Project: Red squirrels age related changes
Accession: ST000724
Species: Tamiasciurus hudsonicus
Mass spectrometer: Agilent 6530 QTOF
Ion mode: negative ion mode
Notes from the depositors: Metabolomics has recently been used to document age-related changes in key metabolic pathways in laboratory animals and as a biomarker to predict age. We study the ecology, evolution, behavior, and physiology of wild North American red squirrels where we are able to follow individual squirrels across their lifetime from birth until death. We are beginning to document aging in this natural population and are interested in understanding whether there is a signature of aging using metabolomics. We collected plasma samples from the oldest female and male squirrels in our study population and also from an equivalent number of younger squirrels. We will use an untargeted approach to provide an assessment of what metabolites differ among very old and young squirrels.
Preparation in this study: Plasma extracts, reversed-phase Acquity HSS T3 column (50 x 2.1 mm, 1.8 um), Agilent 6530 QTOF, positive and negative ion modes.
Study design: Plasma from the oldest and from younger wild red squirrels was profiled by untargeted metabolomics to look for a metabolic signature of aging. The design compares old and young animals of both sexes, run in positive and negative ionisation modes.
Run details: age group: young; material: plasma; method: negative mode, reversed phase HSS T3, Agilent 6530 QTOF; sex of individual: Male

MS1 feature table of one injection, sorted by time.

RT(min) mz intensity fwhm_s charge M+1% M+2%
22.97 951.692 6.3e3 5 1 55 -
22.97 397.222 5.7e3 3 - - -
22.97 117.928 4.3e3 4 - - -
22.97 497.369 3.7e3 3 1 40 -
22.97 727.610 3.7e3 3 1 62 -
22.97 969.665 3.6e3 5 1 61 55
22.97 118.925 3.3e3 4 - - -
22.97 764.524 3.0e3 4 1 57 -
22.97 353.201 2.3e3 4 - - -
22.97 685.421 2.3e3 4 - - -
22.97 479.363 2.3e3 3 - - -
22.97 595.449 2.2e3 5 - - -
22.97 478.327 2.1e3 6 - - -
22.97 403.304 1.9e3 3 - - -
22.97 599.169 1.9e3 2 - - -
22.97 114.934 1.9e3 4 - - -
22.97 293.179 1.8e3 4 - - -
22.97 380.173 1.8e3 5 - - -
22.97 603.444 1.7e3 3 - - -
22.97 393.285 9.1e3 4 1 23 31
22.97 665.430 7.8e3 6 1 44 47
22.97 191.861 6.6e3 4 - - -
22.97 669.579 4.9e3 3 1 46 -
22.97 905.830 4.6e3 3 1 65 -
22.97 446.086 4.4e3 4 - - -
22.97 416.145 2.8e3 4 - - -
22.97 460.151 2.5e3 4 - - -
22.97 342.209 2.2e3 4 - - -
22.98 659.549 9.8e3 2 1 42 -
22.98 444.172 9.2e3 6 1 31 -
22.98 508.341 7.8e3 3 - - -
22.98 134.894 7.7e3 13 - - -
22.98 193.857 6.6e3 3 - - -
22.98 101.935 5.4e3 27 - - -
22.98 900.641 4.8e3 2 - - -
22.98 153.868 3.9e3 3 - - -
22.98 684.421 2.8e3 4 - - -
22.99 367.242 5.5e3 6 1 26 65
22.99 586.366 4.7e3 3 - - -
22.99 748.450 3.5e3 5 1 58 52
22.99 752.408 3.4e3 5 1 53 70
22.99 680.431 3.3e3 6 - - -
22.99 132.941 2.8e3 18 - - -
22.99 755.523 2.3e3 4 - - -
22.99 657.401 2.3e3 4 - - -
22.99 682.422 2.1e3 5 - - -
22.99 693.459 2.1e3 5 - - -
22.99 656.409 2.0e3 5 - - -
22.99 998.686 1.7e3 6 - - -
23.00 710.462 3.8e3 6 - - -
23.00 711.452 3.6e3 7 1 52 -
23.00 399.250 3.6e3 2 - - -
23.00 435.182 2.6e3 8 - - -
23.00 696.442 2.4e3 4 - - -
23.00 450.165 1.9e3 6 - - -
23.00 475.182 1.9e3 6 - - -
23.00 697.447 1.7e3 3 1 63 -
23.01 409.123 2.8e3 5 - - -
23.01 634.428 2.3e3 5 - - -
23.01 396.200 2.1e3 6 - - -
23.01 531.347 1.7e3 3 - - -
23.02 410.178 6.4e3 7 - - -
23.02 411.200 4.2e3 6 - - -
23.02 688.450 2.0e3 3 - - -
23.02 429.180 5.9e3 5 1 27 -
23.04 479.222 4.8e3 2 - - -
23.04 678.455 4.7e3 5 1 63 -
23.04 622.411 3.2e3 3 - - -
23.04 666.444 2.7e3 3 - - -
23.04 623.427 2.0e3 3 - - -
23.04 407.313 1.9e3 4 - - -
23.05 337.236 8.1e3 3 1 15 -
23.05 442.202 6.0e3 3 - - -
23.05 369.176 5.7e3 3 1 37 -
23.05 615.535 5.2e3 4 1 46 -
23.05 398.177 3.2e3 2 - - -
23.05 315.253 3.1e3 3 - - -
23.05 622.416 2.9e3 4 - - -
23.05 601.449 2.8e3 3 - - -
23.05 388.147 2.6e3 3 - - -
23.05 415.321 2.3e3 3 - - -
23.07 407.188 1.0e4 2 1 37 -
23.07 426.165 3.8e3 3 1 44 -
23.07 704.467 3.7e3 3 - - -
23.07 698.457 1.9e3 3 - - -
23.07 672.437 1.8e3 3 - - -
23.07 653.552 5.0e3 3 1 48 -
23.07 343.241 4.8e3 3 1 22 -
23.07 365.224 4.4e3 3 - - -
23.07 445.181 4.2e3 3 - - -
23.07 436.191 4.1e3 4 - - -
23.07 742.488 3.9e3 3 1 67 -
23.07 447.166 3.3e3 4 - - -
23.07 716.466 2.8e3 4 - - -
23.07 717.468 2.5e3 3 - - -
23.07 494.198 2.2e3 4 - - -
23.07 353.266 2.1e3 2 - - -
23.07 718.467 2.0e3 3 - - -
23.07 511.227 1.8e3 4 - - -
23.08 375.253 9.6e3 4 1 29 -
